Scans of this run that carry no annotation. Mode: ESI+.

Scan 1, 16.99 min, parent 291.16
strong (>30%): 273.106
medium (5-30%): 197.084 217.185 227.009 231.128 245.121 246.164 247.161 249.114 255.110 263.051
weak (<5%): 203.148 207.148 233.140 235.137 259.210

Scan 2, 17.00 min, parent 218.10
strong (>30%): 125.943 167.921 176.045 176.871 185.930 189.968 199.980
medium (5-30%): 136.138 138.142 158.133 159.111 174.065 175.022 182.129 188.993 199.156 201.041 203.097

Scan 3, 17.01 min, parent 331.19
strong (>30%): 313.143
medium (5-30%): 271.183 285.121 287.174 295.199 303.123
weak (<5%): 177.025 233.058 257.121 267.196 269.113 277.106 289.191 299.003

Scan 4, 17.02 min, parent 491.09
strong (>30%): 473.036
medium (5-30%): 345.134 363.112 391.188 427.112 429.179 445.239 455.166 458.990 472.207
weak (<5%): 417.122 446.246 447.131

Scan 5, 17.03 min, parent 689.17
strong (>30%): 670.201 671.165
medium (5-30%): 464.112 558.170 560.487 573.396 604.106 625.268 626.706 634.289 644.533 645.157 652.044 653.279 656.134
weak (<5%): 583.336 618.072 640.565

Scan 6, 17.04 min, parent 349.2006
strong (>30%): 331.106
medium (5-30%): 267.196 287.104 288.920 303.062 305.016 313.210 330.301
weak (<5%): 221.106 275.108 285.140 304.048 317.157 332.174

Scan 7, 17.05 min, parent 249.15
strong (>30%): 231.044
medium (5-30%): 145.029 173.102 189.097 191.068 193.067 203.108 207.262 212.980 221.151 231.943
weak (<5%): 160.924 174.986 217.275

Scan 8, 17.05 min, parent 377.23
strong (>30%): 359.104
medium (5-30%): 313.021 315.162 317.151 331.166 332.101 333.262 341.224 345.200 358.255
weak (<5%): 249.189 296.926 303.260 323.161 335.184 360.131

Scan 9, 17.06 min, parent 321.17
strong (>30%): 303.129
medium (5-30%): 257.206 275.247 277.208 285.114
weak (<5%): 201.135 243.273 261.205 263.160 279.132 289.132 293.140 304.124

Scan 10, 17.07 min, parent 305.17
strong (>30%): 287.095
medium (5-30%): 203.135 241.144 245.176 247.173 249.104 259.058 269.179 273.090 277.151 286.133
weak (<5%): 176.918 185.098 199.182 227.178 263.076 287.982

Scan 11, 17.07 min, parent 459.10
strong (>30%): 440.249 441.188
medium (5-30%): 249.163 277.180 295.052 296.336 313.162 331.094 397.104 401.311 413.188 414.186 415.127 423.200
weak (<5%): 313.959 385.199 395.265 405.354

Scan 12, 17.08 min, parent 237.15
strong (>30%): 219.128
medium (5-30%): 177.094 177.920 179.062 181.036 191.073 193.131 201.038 209.218 220.207
weak (<5%): 150.961 162.901 173.185 175.029 222.035

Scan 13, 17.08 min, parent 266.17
strong (>30%): 234.180
medium (5-30%): 206.117 248.091
weak (<5%): 249.059

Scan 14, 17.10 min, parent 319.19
strong (>30%): 301.110
medium (5-30%): 259.149 273.090 275.206 283.157
weak (<5%): 187.077 189.179 190.998 217.122 245.004 255.251 257.145 265.237 277.153 302.123

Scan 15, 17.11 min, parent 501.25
strong (>30%): 483.133
medium (5-30%): 373.051 374.066 437.188 439.101 441.133 455.270 457.213 465.160 468.966
weak (<5%): 315.178 343.174 385.076 411.124 413.071 423.114 427.105 482.317

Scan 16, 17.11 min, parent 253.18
strong (>30%): 235.087
medium (5-30%): 193.195 197.067 207.137 209.013 211.185 217.214 225.030 234.271
weak (<5%): 124.895 221.162 236.037

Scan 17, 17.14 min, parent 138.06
strong (>30%): 95.958 109.948 119.988
medium (5-30%): 68.953 95.121 121.118

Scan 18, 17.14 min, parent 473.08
strong (>30%): 345.181 454.163 455.135
medium (5-30%): 229.079 275.007 327.076 393.294 409.066 426.264 427.124 428.060 429.232 437.180
weak (<5%): 257.089 309.161 346.279 413.092 445.255

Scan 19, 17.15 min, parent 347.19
strong (>30%): 329.067
medium (5-30%): 144.056 267.094 283.147 287.174 301.222 303.055 311.251
weak (<5%): 255.230 259.193 285.071

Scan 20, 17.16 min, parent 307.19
strong (>30%): 289.109
medium (5-30%): 247.190 261.053 271.093
weak (<5%): 180.131 233.106 243.252 249.052 265.126 288.304

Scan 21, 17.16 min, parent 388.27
strong (>30%): 370.053
medium (5-30%): 313.107 314.276 324.808 342.171 343.036 343.907 345.172 352.147 352.937 371.093
weak (<5%): 201.007 232.047 296.175 317.197 328.267 329.068 355.998

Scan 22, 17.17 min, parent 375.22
strong (>30%): 357.160
medium (5-30%): 247.135 311.159 315.200 328.188 329.131 339.164 356.109 358.135
weak (<5%): 188.118 190.910 229.108 247.979 301.170 313.185 330.137 331.080 340.265

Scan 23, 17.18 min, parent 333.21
strong (>30%): 315.098
medium (5-30%): 273.094 287.065 297.057 301.061
weak (<5%): 241.284 269.143 271.253 289.239 291.009 305.150 315.982

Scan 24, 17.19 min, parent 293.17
strong (>30%): 275.081
medium (5-30%): 219.155 220.139 229.098 233.173 247.187 249.120 257.158 265.104 275.985
weak (<5%): 207.080 215.096 235.185 251.090 261.135

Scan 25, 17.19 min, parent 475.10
strong (>30%): 456.274 457.161
medium (5-30%): 329.070 347.194 397.378 411.024 415.171 421.234 428.328 429.170 430.087 431.373 438.127 439.208
weak (<5%): 392.916 395.186 412.058 412.806

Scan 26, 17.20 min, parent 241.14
strong (>30%): 181.106 205.088 222.992
medium (5-30%): 121.116 135.036 163.009 195.081 198.848 213.058 224.025
weak (<5%): 165.046 176.999 185.071 196.037 209.017

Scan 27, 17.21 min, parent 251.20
strong (>30%): 193.137 233.111
medium (5-30%): 191.084 205.062 207.100 215.060
weak (<5%): 173.004 177.019 189.018 209.073

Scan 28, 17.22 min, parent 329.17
strong (>30%): 311.032
medium (5-30%): 255.082 265.278 269.206 283.130 287.125 293.197 301.230
weak (<5%): 210.999 227.084 231.032 251.259 267.101 271.213 273.143 284.948

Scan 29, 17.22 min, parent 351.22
strong (>30%): 333.126
medium (5-30%): 305.148 315.137 332.142
weak (<5%): 223.118 277.152 287.176 289.233 291.241 306.148 309.978 323.175 334.259

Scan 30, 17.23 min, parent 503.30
strong (>30%): 485.091
medium (5-30%): 358.264 375.330 457.158 459.127 467.260 486.054

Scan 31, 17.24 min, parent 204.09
strong (>30%): 125.899 167.948 185.951
medium (5-30%): 137.897 161.981 175.962
weak (<5%): 122.067 144.089

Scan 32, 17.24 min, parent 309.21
strong (>30%): 291.123
medium (5-30%): 221.123 245.086 249.141 263.169 265.108 273.107 292.029
weak (<5%): 236.983 239.116 264.208 267.144 277.208 281.227

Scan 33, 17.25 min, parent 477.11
strong (>30%): 458.215 459.063
medium (5-30%): 323.203 331.246 337.238 413.297 415.382 431.152 432.196 433.097 440.117 441.157
weak (<5%): 385.183 414.094 417.202 445.293 449.277 460.038

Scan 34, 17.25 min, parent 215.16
strong (>30%): 187.171 197.110
medium (5-30%): 159.039 165.216 169.192 171.046 173.211 174.064 199.949
weak (<5%): 126.137 131.163 156.091 170.006 179.131 185.109 197.897

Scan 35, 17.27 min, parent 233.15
strong (>30%): 191.063 215.087
medium (5-30%): 121.102 147.055 159.077 163.212 172.987 175.006 177.065 187.077 189.163 190.218 196.994 205.053 215.903
weak (<5%): 109.074 133.019 135.133

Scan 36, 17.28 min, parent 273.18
strong (>30%): 255.120
medium (5-30%): 197.197 199.217 213.214 215.081 227.200 229.090 231.042 237.156 245.163
weak (<5%): 143.118 157.204 161.008 175.100 181.136 211.184

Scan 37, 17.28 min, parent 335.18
strong (>30%): 317.105
medium (5-30%): 207.079 215.142 261.242 271.156 277.109 281.337 289.059 299.084
weak (<5%): 239.101 257.191 263.205 275.202 303.092 317.771

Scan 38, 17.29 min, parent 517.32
strong (>30%): 499.118
medium (5-30%): 389.098 453.149 463.446 471.237 473.480 481.199 500.127
weak (<5%): 417.320 425.289 454.235 455.440 457.149 467.178 482.149

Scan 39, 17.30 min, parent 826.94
strong (>30%): 782.734 783.901 808.163 809.169
medium (5-30%): 294.339 331.176 371.213 465.302 508.747 513.156 632.107 660.474 700.083 737.216 760.699 782.206 790.786 798.114

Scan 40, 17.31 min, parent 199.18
strong (>30%): 171.009 181.051
medium (5-30%): 83.031 84.024 96.948 97.966 111.038 122.071 125.165 139.182 140.055 143.078 152.982 155.063 157.040 163.094 167.037 182.184

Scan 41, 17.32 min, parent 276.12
strong (>30%): 258.073
medium (5-30%): 134.132 186.043 188.035 201.104 205.232 216.211 219.153 230.219 232.167 234.037 238.948 239.859 244.026 248.118 257.053 259.062
weak (<5%): 233.204

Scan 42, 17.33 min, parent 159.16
strong (>30%): 101.981 103.018
medium (5-30%): 56.933 115.988 117.114 130.999 140.830
weak (<5%): 96.944

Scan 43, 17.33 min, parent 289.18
strong (>30%): 271.124
medium (5-30%): 229.026 231.148 243.035 245.208 247.119 253.092 272.039
weak (<5%): 144.998 200.920 205.213 214.941 225.187 257.070 261.051

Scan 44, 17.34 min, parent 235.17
strong (>30%): 179.080 217.133
medium (5-30%): 147.136 175.063 177.078 189.082 193.123 199.061 207.117
weak (<5%): 161.082 189.982 192.134 203.143

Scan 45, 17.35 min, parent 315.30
strong (>30%): 158.064 297.090
medium (5-30%): 186.971 227.023 237.268 241.135 255.030 269.049 273.198 279.094 287.283
weak (<5%): 199.000 223.080 251.256 257.177 267.063 271.150 298.050

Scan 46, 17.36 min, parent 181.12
strong (>30%): 120.994 135.043 163.020
medium (5-30%): 106.921 136.003 138.978 145.027 153.041 163.987
weak (<5%): 94.891 121.947 124.975 139.957

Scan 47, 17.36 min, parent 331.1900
strong (>30%): 313.148
medium (5-30%): 233.049 253.045 267.215 285.143 289.234 295.111 303.213
weak (<5%): 175.148 187.180 203.022 229.027 234.173 257.044 271.220 287.135

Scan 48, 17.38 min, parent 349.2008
strong (>30%): 331.146
medium (5-30%): 289.112 303.115 313.133
weak (<5%): 192.053 285.145 287.117 305.173 317.185 332.101

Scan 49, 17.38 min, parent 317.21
strong (>30%): 299.081
medium (5-30%): 253.159 257.141 271.157 275.108 281.130 289.123
weak (<5%): 159.057 233.220 243.108 255.309 261.047 272.962

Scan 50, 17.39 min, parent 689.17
strong (>30%): 644.280 670.102 671.098
medium (5-30%): 469.228 561.719 596.280 612.336 625.571 626.317 629.227 642.109 645.168 652.478 653.067 653.817 656.242 658.294 672.199

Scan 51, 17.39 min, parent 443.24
strong (>30%): 425.133
medium (5-30%): 379.123 381.128 397.195 398.169 399.142 407.170 415.174 424.290 426.093
weak (<5%): 343.246 383.077 401.222 407.948 411.075

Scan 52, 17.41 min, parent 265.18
strong (>30%): 247.061
medium (5-30%): 191.001 201.098 205.204 219.150 223.048 229.068
weak (<5%): 209.005 221.116 237.077 248.193

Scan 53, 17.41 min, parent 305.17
strong (>30%): 287.065
medium (5-30%): 203.067 245.089 259.103 261.053 263.139 269.154 286.343
weak (<5%): 213.148 217.092 227.116 229.253 231.133 241.083 243.259 247.068 277.118 288.108

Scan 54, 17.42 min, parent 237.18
strong (>30%): 219.036
medium (5-30%): 177.140 191.068 195.031 209.051
weak (<5%): 163.129 173.209 193.223 194.125 220.157

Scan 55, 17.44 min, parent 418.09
strong (>30%): 400.066
medium (5-30%): 272.138 273.091 399.186
weak (<5%): 373.037 382.190 401.053

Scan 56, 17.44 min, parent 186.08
strong (>30%): 143.930 167.972
medium (5-30%): 125.908 126.989 138.016 139.960 141.914 158.191
weak (<5%): 59.925

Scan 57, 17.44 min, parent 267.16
strong (>30%): 249.069
medium (5-30%): 207.008 211.095 221.018 225.165 231.048 239.102
weak (<5%): 205.092 223.143 235.015 250.200 252.014

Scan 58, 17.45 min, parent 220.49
strong (>30%): 202.098 203.006
medium (5-30%): 137.125 147.022 159.164 160.898 163.056 164.031 174.117 175.124 176.214 177.981 179.083 188.157 192.142 193.081 204.123 205.189

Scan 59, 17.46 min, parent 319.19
strong (>30%): 301.126
medium (5-30%): 221.115 245.197 255.168 257.155 259.150 273.135 275.255 283.209
weak (<5%): 203.019 227.111 235.179 241.196 263.113 291.213

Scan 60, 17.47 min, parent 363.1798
strong (>30%): 345.078
medium (5-30%): 299.188 303.009 317.076 319.087 321.114 327.131 344.277
weak (<5%): 217.034 229.119 271.140 275.156 281.136 285.159 289.208 331.007 334.305 335.178

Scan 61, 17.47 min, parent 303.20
strong (>30%): 285.108
medium (5-30%): 175.111 243.179 257.072 259.224 261.035 267.125
weak (<5%): 201.100 203.165 209.156 211.101 229.104 239.168 241.028 245.021 273.148 275.169 286.063

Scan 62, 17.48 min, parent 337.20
strong (>30%): 319.128
medium (5-30%): 273.114 277.137 291.112 301.026
weak (<5%): 209.091 229.179 234.970 245.222 249.173 275.149 291.793 293.133 305.221 320.048

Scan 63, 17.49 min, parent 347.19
strong (>30%): 329.078
medium (5-30%): 267.210 283.153 287.232 301.186 311.253
weak (<5%): 269.067 273.040 297.258 319.223 328.193 338.129

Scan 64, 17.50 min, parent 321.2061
strong (>30%): 303.063
medium (5-30%): 257.122 261.085 275.134 279.150 285.121 293.281
weak (<5%): 259.168 267.186 277.058 291.156

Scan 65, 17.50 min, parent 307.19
strong (>30%): 289.082
medium (5-30%): 243.244 247.148 261.072 263.164 271.101 279.077 290.122
weak (<5%): 220.937 231.105 245.196 288.169

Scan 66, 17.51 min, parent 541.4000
strong (>30%): 523.071
medium (5-30%): 233.231 290.908 413.313 431.172 461.119 483.265 495.188 497.217 505.096 523.926 524.541 527.322
weak (<5%): 411.264 459.858 477.096 479.128 493.120

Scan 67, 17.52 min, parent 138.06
strong (>30%): 95.875 96.978 109.981 120.019
medium (5-30%): 82.006 121.014 123.000
weak (<5%): 69.037 107.010 111.051

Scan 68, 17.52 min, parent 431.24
strong (>30%): 413.108
medium (5-30%): 353.188 367.214 369.204 377.246 385.093 387.175 395.175 413.995
weak (<5%): 286.247 304.033 339.274 341.259 349.111 351.286 371.387 386.301 412.184

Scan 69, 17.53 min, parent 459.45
strong (>30%): 441.058
medium (5-30%): 297.013 395.226 399.298 413.141 414.109 414.959 423.189 442.056
weak (<5%): 313.173 315.174 322.905 331.205 332.146 397.223 401.179 427.128

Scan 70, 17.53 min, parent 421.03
strong (>30%): 293.101 393.071 402.281 403.110
medium (5-30%): 227.011 251.031 253.172 265.171 276.257 294.165 339.395 357.277 374.286 375.178 376.247 384.293 385.158 403.948

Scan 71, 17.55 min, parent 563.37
strong (>30%): 527.017 545.183
medium (5-30%): 437.211 458.916 465.475 481.204 482.935 487.424 499.073 503.275 505.367 517.036 518.155 519.299 527.943 535.142 544.609 546.264

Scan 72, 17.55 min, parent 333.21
strong (>30%): 315.086
medium (5-30%): 144.050 269.264 273.265 287.128 297.191
weak (<5%): 255.244 271.162 279.109 289.001

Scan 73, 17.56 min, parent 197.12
strong (>30%): 179.046
medium (5-30%): 124.991 137.002 155.077 160.985 168.995 180.145
weak (<5%): 126.980 153.067 178.160

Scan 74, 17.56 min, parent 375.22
strong (>30%): 357.138
medium (5-30%): 311.236 315.155 328.245 329.148 330.237 331.165 339.274 356.279 358.198
weak (<5%): 247.082 248.122 313.158 321.267

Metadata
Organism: Spheciospongia vesparium
MS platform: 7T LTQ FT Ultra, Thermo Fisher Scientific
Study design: Dissolved organic matter in reef seawater was profiled to test how sponge metabolism changes its composition. Seawater entering (inhalant) and exiting (exhalent) two Caribbean sponge species was compared with off reef seawater.
Setting: near-shore hard bottom reef
Method: reverse phase LC, positive ESI, FT-ICR
Treatment: inhalant reef water
Material: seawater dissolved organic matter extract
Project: MetaboLights MTBLS281 - GNPS Sponge exhalent seawater contains a unique chemical profile of dissolved organic matter
Tags: Coral reef sea water
MassIVE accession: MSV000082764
